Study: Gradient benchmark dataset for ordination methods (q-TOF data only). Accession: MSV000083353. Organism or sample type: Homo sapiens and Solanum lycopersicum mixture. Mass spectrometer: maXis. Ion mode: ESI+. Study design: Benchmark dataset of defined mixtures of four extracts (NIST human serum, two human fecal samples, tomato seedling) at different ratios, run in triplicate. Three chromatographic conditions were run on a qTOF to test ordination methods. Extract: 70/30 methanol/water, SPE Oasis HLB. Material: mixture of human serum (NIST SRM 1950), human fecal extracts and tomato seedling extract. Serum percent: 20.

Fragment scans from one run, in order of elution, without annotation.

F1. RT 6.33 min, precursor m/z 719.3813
95.0837 , 10 / 162.1300 , 9 / 171.1192 , 9 / 184.0706 , 10 / 259.2108 , 11 / 333.2459 , 14
335.2616 , 19 / 369.1930 , 10 / 441.1746 , 100 / 442.1745 , 21 / 469.1956 , 9 / 491.2599 , 12
519.2921 , 70 / 717.3798 , 62

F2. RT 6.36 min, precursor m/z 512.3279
109.1018 , 15 / 135.1145 , 16 / 136.0370 , 26 / 149.1319 , 28 / 154.0493 , 21 / 163.1490 , 18
177.1272 , 40 / 184.0729 , 100 / 189.1633 , 18 / 191.1423 , 15 / 218.0804 , 15 / 236.0910 , 45
341.2825 , 31 / 494.3232 , 43

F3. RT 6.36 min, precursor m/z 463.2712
95.0837 , 17 / 98.9825 , 14 / 109.1004 , 8 / 123.1183 , 5 / 127.0134 , 9 / 133.1004 , 5
135.1165 , 7 / 149.0973 , 6 / 149.1328 , 6 / 155.0101 , 14 / 183.0406 , 13 / 201.0515 , 10
337.2735 , 100 / 338.2754 , 30

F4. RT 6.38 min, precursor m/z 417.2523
119.0835 , 29 / 121.0978 , 39 / 133.1001 , 27 / 135.1152 , 25 / 137.0573 , 100 / 143.0839 , 19
147.1166 , 22 / 163.0712 , 21 / 177.0888 , 62 / 191.1088 , 38 / 315.2274 , 51 / 339.2265 , 29
357.2401 , 40 / 370.3111 , 45

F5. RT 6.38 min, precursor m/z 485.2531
95.0851 , 5 / 105.0678 , 8 / 109.0915 , 5 / 121.0994 , 9 / 135.1151 , 8 / 147.1140 , 5
148.9965 , 100 / 166.9966 , 6 / 275.1662 , 6 / 293.1703 , 9 / 337.2733 , 76 / 338.2782 , 16
359.2586 , 9 / 377.2639 , 14

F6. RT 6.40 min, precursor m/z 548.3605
104.1056 , 15 / 119.0909 , 4 / 124.9994 , 7 / 136.0616 , 3 / 182.9730 , 6 / 184.0723 , 100
185.0736 , 5 / 195.1025 , 5 / 218.9964 , 11 / 238.9963 , 4 / 319.1928 , 4 / 337.2025 , 8
487.2779 , 4 / 548.3679 , 15

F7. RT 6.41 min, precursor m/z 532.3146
123.0791 , 4 / 135.1143 , 7 / 136.0370 , 6 / 166.0454 , 4 / 242.1182 , 13 / 243.1239 , 4
260.1297 , 4 / 326.2397 , 6 / 354.2407 , 40 / 355.2510 , 6 / 372.2534 , 100 / 373.2545 , 23
451.2752 , 3 / 514.4268 , 4

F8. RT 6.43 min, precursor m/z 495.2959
98.9824 , 46 / 104.1070 , 4 / 109.1038 , 2 / 135.1157 , 2 / 137.0036 , 3 / 154.9716 , 2
155.0090 , 100 / 156.0163 , 4 / 165.0893 , 6 / 173.0213 , 7 / 184.0717 , 11 / 185.0781 , 3
229.0473 , 7

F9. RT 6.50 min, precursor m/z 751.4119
209.0775 , 29 / 217.2127 , 27 / 269.0530 , 28 / 357.2507 , 56 / 359.1789 , 28 / 417.2632 , 53
473.1938 , 100 / 519.2873 , 56

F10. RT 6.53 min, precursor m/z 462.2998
98.9822 , 40 / 127.0142 , 36 / 155.0101 , 48 / 165.0881 , 16 / 183.0424 , 36 / 198.1268 , 32
210.1284 , 17 / 211.1364 , 18 / 266.1924 , 20 / 270.1207 , 19 / 334.2569 , 26 / 337.2707 , 100
338.1884 , 39 / 406.2512 , 23

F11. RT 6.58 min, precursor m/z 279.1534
77.0366 , 2 / 91.0517 , 2 / 95.0809 , 2 / 119.0829 , 3 / 121.0284 , 13 / 121.0967 , 3
133.1005 , 2 / 135.1145 , 4 / 149.0223 , 100 / 150.0254 , 8 / 218.9951 , 2 / 239.1319 , 5
257.1427 , 3 / 275.1554 , 28

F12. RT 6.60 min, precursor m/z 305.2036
95.0848 , 4 / 105.0710 , 5 / 107.0834 , 5 / 109.1009 , 5 / 119.0887 , 4 / 121.0985 , 13
123.1135 , 7 / 133.0649 , 5 / 149.0946 , 100 / 149.1295 , 3 / 150.1006 , 13 / 151.1037 , 4
190.9629 , 3 / 212.2358 , 5

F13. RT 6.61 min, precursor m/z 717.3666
177.1316 , 12 / 233.1961 , 14 / 243.0887 , 13 / 249.1116 , 18 / 337.2073 , 13 / 343.1667 , 26
361.1649 , 35 / 467.1920 , 38 / 469.2805 , 16 / 491.2574 , 100 / 492.2643 , 19 / 615.2930 , 18
657.2828 , 34 / 685.2844 , 16

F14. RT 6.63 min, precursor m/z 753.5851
135.1160 , 7 / 149.1311 , 12 / 163.1473 , 10 / 177.1626 , 10 / 181.1216 , 6 / 195.1367 , 14
209.1527 , 9 / 245.2251 , 6 / 249.1841 , 12 / 263.1997 , 9 / 323.2724 , 12 / 341.2834 , 16
359.2935 , 100 / 360.2967 , 27

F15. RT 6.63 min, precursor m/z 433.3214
147.1147 , 12 / 148.1123 , 9 / 151.0745 , 13 / 161.1315 , 54 / 162.1355 , 17 / 255.2075 , 51
256.2130 , 10 / 273.2205 , 100 / 274.2242 , 24 / 357.2805 , 11 / 370.3442 , 18 / 371.3514 , 10
414.3296 , 9 / 415.3272 , 9

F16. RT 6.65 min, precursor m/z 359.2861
93.0681 , 30 / 95.0838 , 53 / 107.0841 , 63 / 109.0998 , 52 / 121.0995 , 63 / 133.0999 , 33
135.1154 , 100 / 147.1154 , 39 / 149.1311 , 74 / 161.1320 , 23 / 163.1465 , 36 / 177.1616 , 21
189.1634 , 26 / 195.1367 , 31

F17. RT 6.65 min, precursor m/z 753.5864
135.1155 , 7 / 149.1312 , 11 / 163.1470 , 9 / 177.1630 , 8 / 181.1214 , 5 / 195.1372 , 12
209.1526 , 7 / 223.1686 , 5 / 249.1842 , 10 / 263.2003 , 8 / 323.2729 , 12 / 341.2833 , 17
359.2938 , 100 / 360.2971 , 27

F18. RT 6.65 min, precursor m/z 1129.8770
149.1312 , 3 / 163.1473 , 3 / 177.1626 , 3 / 195.1369 , 3 / 209.1527 , 3 / 223.1686 , 3
249.1841 , 3 / 263.1998 , 3 / 323.2728 , 5 / 341.2833 , 14 / 342.2867 , 3 / 359.2936 , 100
360.2971 , 24 / 361.3002 , 3

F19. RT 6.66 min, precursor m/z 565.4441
121.0997 , 10 / 135.1151 , 26 / 149.1309 , 35 / 163.1483 , 20 / 177.1619 , 13 / 195.1363 , 24
209.1518 , 11 / 235.1692 , 12 / 249.1827 , 18 / 263.2012 , 17 / 323.2726 , 18 / 341.2824 , 23
359.2934 , 100 / 360.2976 , 24

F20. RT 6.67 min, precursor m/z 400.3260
95.0837 , 45 / 107.0834 , 53 / 109.0989 , 45 / 121.0993 , 70 / 135.1155 , 100 / 147.1144 , 45
149.1312 , 85 / 161.1304 , 43 / 163.1463 , 37 / 177.1639 , 40 / 195.1365 , 48 / 213.1630 , 37
323.2734 , 70 / 359.2953 , 71

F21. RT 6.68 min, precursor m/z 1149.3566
163.1451 , 5 / 341.2825 , 8 / 357.2784 , 7 / 359.2942 , 83 / 360.2973 , 20 / 399.2872 , 100
400.2901 , 21 / 755.5300 , 22 / 756.5310 , 14 / 757.5449 , 5 / 773.5377 , 16 / 774.5460 , 6
791.5540 , 6 / 1114.8162 , 5

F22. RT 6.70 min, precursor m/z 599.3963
147.0778 , 14 / 157.1005 , 18 / 159.1143 , 13 / 163.1087 , 16 / 165.0891 , 73 / 181.1204 , 20
183.1163 , 13 / 185.1292 , 21 / 203.1419 , 37 / 211.1492 , 12 / 221.1533 , 100 / 222.1594 , 24
247.1668 , 30 / 287.1985 , 23

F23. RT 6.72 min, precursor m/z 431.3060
107.0849 , 37 / 133.0997 , 44 / 147.1154 , 59 / 173.1307 , 51 / 187.1487 , 48 / 199.1465 , 32
255.2090 , 80 / 273.2211 , 79 / 281.2263 , 35 / 299.2355 , 100 / 384.3309 , 43 / 395.2928 , 66
413.3016 , 48 / 429.3223 , 63

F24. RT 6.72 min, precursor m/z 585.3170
95.0835 , 8 / 97.0984 , 6 / 109.1005 , 10 / 123.1160 , 7 / 151.1473 , 6 / 190.9988 , 6
193.1944 , 5 / 249.2574 , 10 / 267.2676 , 53 / 268.2683 , 9 / 285.2813 , 17 / 341.3055 , 100
342.3096 , 14 / 558.0161 , 12

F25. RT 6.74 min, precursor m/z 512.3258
121.1000 , 20 / 135.1157 , 34 / 136.0383 , 20 / 149.1311 , 43 / 154.0479 , 25 / 163.1460 , 25
177.1273 , 45 / 218.0806 , 24 / 236.0908 , 56 / 318.1707 , 21 / 323.2730 , 44 / 341.2838 , 63
494.3260 , 100 / 495.3301 , 34

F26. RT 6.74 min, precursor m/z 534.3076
123.1168 , 24 / 153.0089 , 27 / 165.0870 , 25 / 167.0218 , 32 / 173.1014 , 25 / 184.0692 , 100
201.1623 , 28 / 221.0298 , 30 / 255.1356 , 26 / 433.2651 , 26 / 516.3188 , 54

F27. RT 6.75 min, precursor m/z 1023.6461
154.0521 , 4 / 155.0678 , 3 / 157.0930 , 3 / 184.0745 , 3 / 323.2705 , 9 / 327.2244 , 2
341.2786 , 18 / 342.2882 , 5 / 494.3261 , 100 / 495.3305 , 32 / 496.3329 , 7 / 512.2351 , 3
512.3375 , 60 / 513.3378 , 17

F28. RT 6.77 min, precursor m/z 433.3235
145.0967 , 17 / 147.1160 , 25 / 161.1310 , 30 / 173.1311 , 17 / 184.0704 , 14 / 199.1482 , 15
255.2114 , 88 / 256.2130 , 34 / 273.2202 , 100 / 274.2205 , 26 / 289.2171 , 18 / 384.3266 , 36
401.3498 , 39 / 415.3177 , 18

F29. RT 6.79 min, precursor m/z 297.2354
91.0531 , 20 / 93.0681 , 14 / 95.0833 , 28 / 105.0682 , 52 / 109.0997 , 16 / 119.0837 , 28
121.1002 , 26 / 123.0783 , 18 / 131.0841 , 21 / 135.1163 , 20 / 145.0992 , 36 / 147.1162 , 100
163.1122 , 25 / 165.1270 , 24

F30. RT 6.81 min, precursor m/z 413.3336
84.0779 , 7 / 95.0838 , 6 / 121.0635 , 4 / 124.0825 , 4 / 130.0838 , 6 / 151.0739 , 100
152.0793 , 9 / 177.0890 , 12 / 191.1051 , 47 / 192.1037 , 3 / 205.1186 , 17 / 269.0999 , 3
339.2184 , 5 / 353.2060 , 4

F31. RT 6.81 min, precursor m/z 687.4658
79.0441 , 2 / 184.0724 , 6 / 221.1098 , 2 / 231.2123 , 2 / 268.0739 , 2 / 317.1843 , 3
319.2266 , 52 / 320.2234 , 14 / 321.1242 , 3 / 339.2188 , 3 / 353.1614 , 8 / 391.2437 , 100
392.2495 , 29 / 393.2487 , 5

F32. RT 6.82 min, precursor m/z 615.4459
133.0982 , 6 / 173.1260 , 6 / 187.1018 , 5 / 209.1265 , 6 / 269.1053 , 7 / 271.1185 , 7
295.1569 , 7 / 309.1686 , 6 / 319.2232 , 100 / 320.2290 , 14 / 337.2220 , 5 / 353.1990 , 12
355.2396 , 6 / 443.1818 , 5

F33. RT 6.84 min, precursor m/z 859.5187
169.0283 , 100 / 313.2795 , 65 / 413.2082 , 50 / 437.1926 , 91 / 491.2536 , 52 / 524.3039 , 50
569.2502 , 58 / 632.8936 , 51

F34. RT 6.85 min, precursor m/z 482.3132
98.9793 , 8 / 135.1112 , 12 / 149.1283 , 8 / 161.1314 , 9 / 173.0206 , 11 / 173.1332 , 19
187.1477 , 50 / 191.1776 , 19 / 203.1793 , 9 / 215.1773 , 8 / 247.1716 , 17 / 310.3110 , 15
341.3011 , 100 / 342.3062 , 22

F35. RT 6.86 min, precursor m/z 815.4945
184.0750 , 81 / 275.1995 , 46 / 309.1066 , 58 / 335.2316 , 64 / 391.0548 , 46 / 391.2509 , 71
442.3050 , 56 / 447.2408 , 100 / 466.2585 , 47 / 468.4511 , 47

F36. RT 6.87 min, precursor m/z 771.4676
130.0497 , 23 / 161.0959 , 31 / 328.0917 , 25 / 391.2432 , 42 / 397.2711 , 100 / 398.2618 , 29
401.2415 , 22 / 403.3468 , 24 / 415.2829 , 41 / 439.3419 , 30 / 469.2351 , 27 / 471.2282 , 22
605.4029 , 24 / 623.4157 , 30

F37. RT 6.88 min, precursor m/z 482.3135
109.0996 , 4 / 135.1160 , 3 / 155.0079 , 6 / 173.0174 , 3 / 173.1319 , 4 / 187.1450 , 7
203.1789 , 3 / 233.1527 , 3 / 285.2867 , 3 / 310.3099 , 22 / 311.3100 , 6 / 341.3044 , 100
342.3079 , 22 / 343.3089 , 4

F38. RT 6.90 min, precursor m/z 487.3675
109.0987 , 4 / 164.0273 , 6 / 209.0763 , 4 / 216.1027 , 4 / 232.0580 , 31 / 233.0645 , 4
250.0722 , 59 / 251.0745 , 8 / 252.0753 , 6 / 370.2468 , 7 / 413.2386 , 5 / 449.2529 , 8
469.3362 , 4 / 487.3739 , 100

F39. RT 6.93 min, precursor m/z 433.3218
121.1016 , 3 / 135.1157 , 3 / 145.0999 , 6 / 147.1152 , 10 / 159.1163 , 8 / 161.1319 , 16
173.1311 , 7 / 255.2101 , 100 / 256.2141 , 22 / 273.2214 , 79 / 274.2231 , 14 / 357.2779 , 7
415.3211 , 9 / 416.3244 , 3

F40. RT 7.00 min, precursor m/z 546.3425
86.0948 , 4 / 104.1055 , 44 / 146.9809 , 28 / 173.1346 , 3 / 193.1238 , 4 / 211.1288 , 3
285.1018 , 5 / 341.3034 , 25 / 342.3092 , 3 / 443.2506 , 3 / 487.2159 , 5 / 487.2779 , 100
488.2833 , 31 / 506.3643 , 5

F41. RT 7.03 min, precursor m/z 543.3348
86.0954 , 7 / 103.0376 , 8 / 104.1055 , 56 / 146.9803 , 17 / 184.0733 , 10 / 198.9705 , 8
211.1352 , 10 / 216.9738 , 12 / 247.2057 , 9 / 341.3064 , 21 / 487.2793 , 100 / 488.2789 , 9
506.3533 , 10 / 541.3373 , 12

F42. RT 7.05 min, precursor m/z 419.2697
108.0430 , 13 / 110.0585 , 14 / 121.0968 , 12 / 136.0379 , 100 / 137.0425 , 15 / 152.0316 , 24
154.0487 , 21 / 180.0267 , 15 / 204.0678 , 11 / 218.0813 , 14 / 232.0988 , 22 / 250.1067 , 14
339.2222 , 26 / 359.2582 , 14

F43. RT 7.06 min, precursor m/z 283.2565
91.0526 , 25 / 93.0677 , 67 / 95.0841 , 42 / 97.0628 , 43 / 97.0998 , 22 / 107.0845 , 100
109.1001 , 40 / 111.0779 , 27 / 121.0985 , 62 / 125.0955 , 26 / 135.1153 , 82 / 149.1313 , 40
163.1473 , 23 / 177.1621 , 29

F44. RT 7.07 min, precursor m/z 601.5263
135.1152 , 15 / 139.1105 , 15 / 149.1314 , 19 / 153.1264 , 16 / 163.1471 , 16 / 167.1421 , 14
177.1630 , 16 / 181.1579 , 16 / 195.1737 , 15 / 247.2414 , 77 / 248.2449 , 15 / 265.2520 , 100
266.2556 , 21 / 283.2628 , 68

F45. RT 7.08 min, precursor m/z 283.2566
91.0521 , 19 / 93.0680 , 74 / 95.0837 , 68 / 97.0624 , 49 / 97.1002 , 32 / 105.0680 , 20
107.0840 , 100 / 109.0992 , 53 / 111.0790 , 30 / 121.0995 , 98 / 125.0937 , 19 / 135.1152 , 90
139.1097 , 20 / 149.1311 , 48

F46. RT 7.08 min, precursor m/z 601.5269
135.1153 , 18 / 139.1105 , 16 / 149.1313 , 20 / 153.1263 , 17 / 163.1470 , 18 / 167.1425 , 15
177.1629 , 17 / 181.1577 , 17 / 195.1731 , 15 / 247.2414 , 77 / 248.2449 , 15 / 265.2518 , 100
266.2551 , 19 / 283.2622 , 66

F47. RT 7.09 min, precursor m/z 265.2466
91.0531 , 24 / 93.0694 , 44 / 95.0832 , 65 / 97.0636 , 33 / 107.0837 , 100 / 108.0873 , 27
109.1006 , 43 / 111.0787 , 30 / 121.0990 , 88 / 135.1147 , 76 / 149.1336 , 37 / 163.1454 , 23
191.1780 , 24 / 247.2416 , 29

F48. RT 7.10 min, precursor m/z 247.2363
79.0539 , 16 / 91.0540 , 35 / 93.0687 , 56 / 95.0842 , 27 / 105.0674 , 14 / 107.0835 , 100
109.0990 , 32 / 121.1001 , 67 / 133.1003 , 9 / 135.1146 , 48 / 136.1200 , 13 / 149.1287 , 34
163.1481 , 22 / 177.1620 , 13

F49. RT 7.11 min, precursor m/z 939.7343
339.2201 , 15 / 340.2231 , 3 / 357.2309 , 48 / 358.2343 , 9 / 375.2415 , 12 / 376.2441 , 3
639.4872 , 100 / 640.4910 , 37 / 641.4933 , 8

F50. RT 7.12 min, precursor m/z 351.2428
109.0619 , 25 / 179.1107 , 19 / 179.1423 , 100 / 180.1463 , 60 / 181.0819 , 20 / 205.1065 , 20
271.0570 , 22 / 339.2185 , 46

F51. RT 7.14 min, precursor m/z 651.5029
323.2556 , 11 / 324.2602 , 2 / 336.1720 , 2 / 351.2502 , 100 / 352.2532 , 19 / 353.2568 , 2
355.1923 , 4

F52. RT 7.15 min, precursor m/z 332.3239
91.0527 , 63 / 98.9665 , 3 / 107.0473 , 4 / 116.9879 , 4 / 117.0643 , 4 / 119.0822 , 7
134.9946 , 4 / 138.1380 , 4 / 199.0686 , 4 / 203.1097 , 4 / 240.2693 , 100 / 241.2739 , 15
325.1971 , 4 / 332.3289 , 66

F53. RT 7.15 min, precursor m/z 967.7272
321.2186 , 2 / 336.1794 , 3 / 339.2192 , 15 / 345.2295 , 3 / 357.2307 , 72 / 358.2346 , 13
375.2378 , 16 / 607.4664 , 4 / 639.4891 , 38 / 640.4961 , 14 / 667.4803 , 100 / 668.4885 , 45
669.4839 , 7 / 671.4810 , 3

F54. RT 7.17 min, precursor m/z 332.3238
91.0530 , 49 / 92.0551 , 5 / 95.0859 , 4 / 105.0685 , 3 / 117.0656 , 3 / 119.0853 , 10
131.0845 , 4 / 133.1010 , 3 / 145.0652 , 3 / 240.2680 , 100 / 241.2734 , 11 / 242.2723 , 3
257.2312 , 3 / 287.1422 , 3

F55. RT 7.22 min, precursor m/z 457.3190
97.0971 , 12 / 115.0368 , 16 / 137.0941 , 19 / 156.9734 , 12 / 165.0896 , 100 / 166.0916 , 21
195.0975 , 12 / 199.0723 , 15 / 207.0033 , 13 / 222.9693 , 11 / 321.2778 , 56 / 322.2766 , 32
455.3055 , 15 / 455.3374 , 35

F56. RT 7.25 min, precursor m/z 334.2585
91.0518 , 44 / 92.0561 , 9 / 95.0852 , 2 / 98.9757 , 3 / 119.0894 , 3 / 156.1184 , 3
168.1177 , 3 / 193.1297 , 3 / 240.1906 , 2 / 240.2669 , 100 / 241.2696 , 20 / 291.1988 , 3
295.2033 , 5 / 332.3315 , 44

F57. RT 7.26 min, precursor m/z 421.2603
98.9819 , 47 / 137.0580 , 22 / 138.0642 , 11 / 145.1034 , 5 / 155.0094 , 100 / 171.0002 , 4
183.0412 , 35 / 213.1698 , 4 / 219.0314 , 4 / 226.9141 , 4 / 295.1490 , 5 / 305.2316 , 4
339.2172 , 7 / 419.2764 , 34

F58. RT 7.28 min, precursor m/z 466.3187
98.9828 , 3 / 109.1020 , 2 / 149.0962 , 2 / 155.0097 , 7 / 165.0895 , 7 / 166.0943 , 3
294.3149 , 100 / 295.3182 , 18 / 296.3224 , 4 / 312.3261 , 27 / 313.3274 , 4 / 392.2904 , 5
448.3222 , 4 / 463.2979 , 3

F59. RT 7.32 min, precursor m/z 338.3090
96.0520 , 4 / 107.0824 , 5 / 133.0995 , 9 / 135.1169 , 7 / 215.0551 , 4 / 254.2868 , 5
268.2993 , 100 / 269.3002 , 13

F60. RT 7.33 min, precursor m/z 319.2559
91.0523 , 9 / 95.0478 , 32 / 95.0843 , 7 / 105.0667 , 15 / 107.0826 , 9 / 113.0578 , 100
118.0711 , 6 / 137.0945 , 11 / 139.0711 , 8 / 145.1006 , 7 / 147.1206 , 7 / 157.1000 , 8
165.0885 , 36 / 205.1663 , 6

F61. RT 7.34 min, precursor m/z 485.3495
165.0916 , 5 / 187.0336 , 4 / 187.0820 , 7 / 191.0366 , 4 / 255.2309 , 4 / 321.2766 , 100
322.2795 , 33 / 326.1558 , 5 / 373.2168 , 6 / 437.2114 , 6 / 482.3764 , 5 / 483.2425 , 8
483.3577 , 8

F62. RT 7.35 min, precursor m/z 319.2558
91.0519 , 12 / 93.0683 , 10 / 95.0484 , 51 / 95.0842 , 6 / 105.0694 , 16 / 107.0831 , 10
113.0582 , 100 / 114.0618 , 7 / 119.0830 , 8 / 131.0857 , 9 / 133.1002 , 7 / 145.1008 , 9
165.0893 , 21 / 171.1160 , 6

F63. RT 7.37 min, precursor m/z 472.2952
132.0428 , 7 / 134.0589 , 7 / 153.0395 , 6 / 160.0366 , 16 / 165.0871 , 5 / 178.0499 , 56
196.0584 , 100 / 197.0598 , 15 / 198.0677 , 5 / 238.0698 , 7 / 354.2404 , 8 / 372.2540 , 8
412.2815 , 4 / 470.3256 , 4

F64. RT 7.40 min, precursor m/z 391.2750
81.0683 , 3 / 109.0622 , 7 / 137.0586 , 100 / 138.0604 , 7 / 149.0971 , 5 / 163.0745 , 12
164.0801 , 3 / 165.0910 , 25 / 166.0939 , 3 / 175.1098 , 3 / 177.0907 , 57 / 178.0927 , 5
191.1065 , 19 / 192.1122 , 3

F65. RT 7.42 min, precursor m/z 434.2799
95.0822 , 11 / 107.0823 , 10 / 109.1011 , 11 / 123.1157 , 10 / 133.0997 , 7 / 136.0382 , 100
141.1267 , 17 / 151.0762 , 9 / 154.0492 , 67 / 245.2240 , 10 / 253.2508 , 13 / 263.2357 , 12
276.1569 , 10 / 416.2804 , 17

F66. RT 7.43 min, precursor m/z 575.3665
196.1034 , 17 / 224.1425 , 14 / 250.0469 , 16 / 313.2590 , 14 / 517.3710 , 100 / 518.3776 , 39
519.3841 , 15 / 572.0320 , 16

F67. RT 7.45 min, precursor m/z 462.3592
137.0956 , 4 / 149.0961 , 2 / 164.0825 , 8 / 165.0899 , 100 / 166.0944 , 10 / 177.0897 , 3
179.1060 , 2 / 191.1068 , 2 / 203.1060 , 4 / 205.1220 , 12 / 426.3494 , 10 / 427.3547 , 3
444.3575 , 3

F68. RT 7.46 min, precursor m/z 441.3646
109.0993 , 13 / 133.0988 , 12 / 155.0100 , 19 / 163.1478 , 19 / 165.0906 , 100 / 166.0945 , 11
175.1496 , 17 / 177.0920 , 13 / 177.1647 , 24 / 183.0438 , 12 / 187.1488 , 11 / 203.1789 , 16
229.1959 , 19 / 313.2742 , 22

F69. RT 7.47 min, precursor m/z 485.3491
119.0842 , 3 / 186.0634 , 3 / 321.2756 , 100 / 322.2807 , 24 / 323.2808 , 2 / 355.2134 , 10
356.2201 , 3 / 483.3400 , 5

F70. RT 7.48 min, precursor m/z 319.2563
91.0528 , 37 / 95.0827 , 29 / 105.0664 , 49 / 113.0577 , 100 / 131.0831 , 35 / 133.1000 , 73
135.1159 , 31 / 143.0843 , 44 / 145.1013 , 65 / 147.1138 , 34 / 159.1161 , 50 / 171.1157 , 41
173.1310 , 28 / 245.2249 , 33

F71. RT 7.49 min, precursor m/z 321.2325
91.0539 , 65 / 93.0676 , 48 / 95.0483 , 69 / 105.0676 , 33 / 107.0851 , 33 / 109.1023 , 38
113.0578 , 100 / 121.0990 , 84 / 131.0831 , 47 / 133.0997 , 74 / 145.0997 , 77 / 147.1116 , 46
157.0980 , 31 / 159.1151 , 41

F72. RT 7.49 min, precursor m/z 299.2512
81.0663 , 41 / 91.0535 , 35 / 93.0711 , 22 / 95.0833 , 100 / 105.0675 , 38 / 107.0839 , 68
109.0994 , 98 / 119.0847 , 48 / 123.1151 , 58 / 135.1142 , 25 / 141.1237 , 52 / 147.1158 , 25
169.1545 , 25 / 245.2256 , 28

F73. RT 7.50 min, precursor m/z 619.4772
321.2391 , 100 / 322.2425 , 20 / 323.2465 , 2 / 540.0056 , 5

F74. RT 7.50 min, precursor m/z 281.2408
79.0515 , 16 / 81.0693 , 34 / 91.0509 , 41 / 93.0680 , 32 / 95.0833 , 95 / 105.0683 , 65
107.0838 , 81 / 109.0998 , 100 / 119.0831 , 46 / 121.0997 , 31 / 123.1156 , 49 / 133.0995 , 40
135.1150 , 14 / 147.1175 , 15

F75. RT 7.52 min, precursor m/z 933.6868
337.2047 , 6 / 355.2149 , 28 / 356.2184 , 5 / 373.2251 , 9 / 635.4548 , 100 / 636.4586 , 37
637.4613 , 8

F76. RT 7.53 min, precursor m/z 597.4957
109.0986 , 4 / 111.1151 , 6 / 123.1153 , 9 / 141.1261 , 32 / 235.2409 , 6 / 245.2251 , 17
253.2520 , 26 / 254.2552 , 4 / 263.2365 , 21 / 264.2386 , 4 / 281.2466 , 27 / 282.2491 , 5
299.2572 , 100 / 300.2613 , 21

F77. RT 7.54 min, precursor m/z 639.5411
109.0992 , 14 / 121.0990 , 13 / 123.1152 , 13 / 135.1154 , 14 / 141.1261 , 34 / 245.2256 , 23
253.2526 , 35 / 263.2363 , 26 / 281.2467 , 29 / 287.2729 , 11 / 299.2572 , 100 / 300.2602 , 22
323.2930 , 17 / 343.2215 , 17

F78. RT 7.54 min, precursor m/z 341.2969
91.0531 , 48 / 93.0675 , 57 / 95.0837 , 67 / 105.0677 , 64 / 107.0832 , 100 / 109.0992 , 71
119.0839 , 40 / 121.0999 , 96 / 133.0999 , 50 / 135.1151 , 62 / 147.1155 , 46 / 149.1310 , 29
175.1453 , 20 / 337.2034 , 55

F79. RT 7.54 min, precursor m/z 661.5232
321.2393 , 100 / 322.2430 , 20 / 355.2137 , 2 / 363.2861 , 15 / 364.2892 , 3

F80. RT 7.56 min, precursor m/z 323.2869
81.0685 , 19 / 91.0526 , 50 / 93.0682 , 59 / 95.0831 , 100 / 105.0682 , 57 / 107.0849 , 47
109.0986 , 65 / 119.0837 , 25 / 121.0994 , 91 / 123.1154 , 21 / 133.0989 , 48 / 135.1142 , 48
147.1134 , 27 / 175.1479 , 20

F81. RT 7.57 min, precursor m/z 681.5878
95.0843 , 33 / 109.0996 , 39 / 121.1001 , 48 / 123.1153 , 21 / 135.1157 , 54 / 147.1161 , 21
149.1316 , 27 / 161.1313 , 25 / 175.1478 , 24 / 205.1938 , 22 / 287.2733 , 60 / 305.2834 , 44
323.2937 , 100 / 324.2964 , 22

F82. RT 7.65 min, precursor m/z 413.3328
133.1009 , 7 / 149.1280 , 7 / 151.0766 , 34 / 165.0866 , 10 / 176.0782 , 9 / 177.0905 , 100
178.0907 , 17 / 191.1056 , 37 / 203.1045 , 24 / 311.1917 , 9 / 321.2130 , 11 / 343.1666 , 8
356.2131 , 7 / 369.1124 , 8

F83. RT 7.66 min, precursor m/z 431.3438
123.1143 , 6 / 151.0743 , 100 / 152.0774 , 11 / 163.0795 , 7 / 165.0897 , 16 / 177.0902 , 35
189.0070 , 7 / 189.0839 , 7 / 191.1059 , 15 / 192.1111 , 7 / 203.1124 , 16 / 270.0796 , 6
355.2124 , 11 / 371.1919 , 7

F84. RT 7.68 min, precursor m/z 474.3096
132.0419 , 5 / 134.0587 , 9 / 153.0413 , 4 / 160.0383 , 20 / 161.0403 , 2 / 165.0903 , 2
178.0490 , 60 / 179.0522 , 7 / 180.0594 , 3 / 191.1773 , 2 / 196.0596 , 100 / 197.0624 , 11

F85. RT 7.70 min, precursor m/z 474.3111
132.0433 , 8 / 134.0584 , 7 / 153.0425 , 7 / 160.0381 , 18 / 161.0443 , 3 / 178.0484 , 72
179.0527 , 7 / 196.0600 , 100 / 197.0614 , 9

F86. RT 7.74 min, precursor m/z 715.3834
117.0728 , 17 / 123.0386 , 18 / 180.1045 , 17 / 184.0701 , 15 / 216.1757 , 20 / 233.1879 , 16
307.2171 , 22 / 307.2449 , 17 / 377.2603 , 23 / 465.2139 , 61 / 466.2110 , 26 / 485.3593 , 24
491.2592 , 100 / 492.2625 , 51

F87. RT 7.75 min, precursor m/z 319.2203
117.8658 , 5 / 137.0954 , 16 / 165.0586 , 5 / 165.0898 , 100 / 166.0948 , 18 / 187.1476 , 5
191.1107 , 6 / 232.1402 , 5

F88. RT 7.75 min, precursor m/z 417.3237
95.0827 , 3 / 109.0660 , 6 / 109.0979 , 4 / 120.0854 , 3 / 123.1148 , 4 / 137.0585 , 100
138.0587 , 9 / 151.0732 , 9 / 165.0880 , 14 / 166.0944 , 3 / 177.0876 , 10 / 191.1044 , 13
221.0804 , 4 / 235.1006 , 4

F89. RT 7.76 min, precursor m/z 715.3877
85.0266 , 7 / 165.1285 , 6 / 185.0493 , 6 / 243.0860 , 7 / 247.1279 , 19 / 248.1301 , 8
307.2363 , 6 / 377.2666 , 8 / 465.2072 , 47 / 466.2154 , 10 / 469.2751 , 5 / 491.2594 , 100
492.2665 , 41 / 493.2609 , 7

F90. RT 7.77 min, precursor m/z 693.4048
121.1005 , 13 / 133.1006 , 10 / 147.1174 , 23 / 161.1317 , 13 / 171.1159 , 17 / 189.1217 , 16
207.1355 , 28 / 215.1787 , 11 / 281.1735 , 56 / 307.2258 , 100 / 308.2287 , 20 / 513.3572 , 80
514.3586 , 18 / 691.3992 , 25

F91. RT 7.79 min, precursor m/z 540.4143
95.0848 , 4 / 102.0896 , 16 / 123.1158 , 15 / 184.0714 , 8 / 189.1632 , 5 / 225.0418 , 5
283.2625 , 45 / 284.2682 , 12 / 284.2932 , 7 / 311.2934 , 4 / 340.3203 , 100 / 341.3254 , 23
366.3434 , 5 / 367.3401 , 5
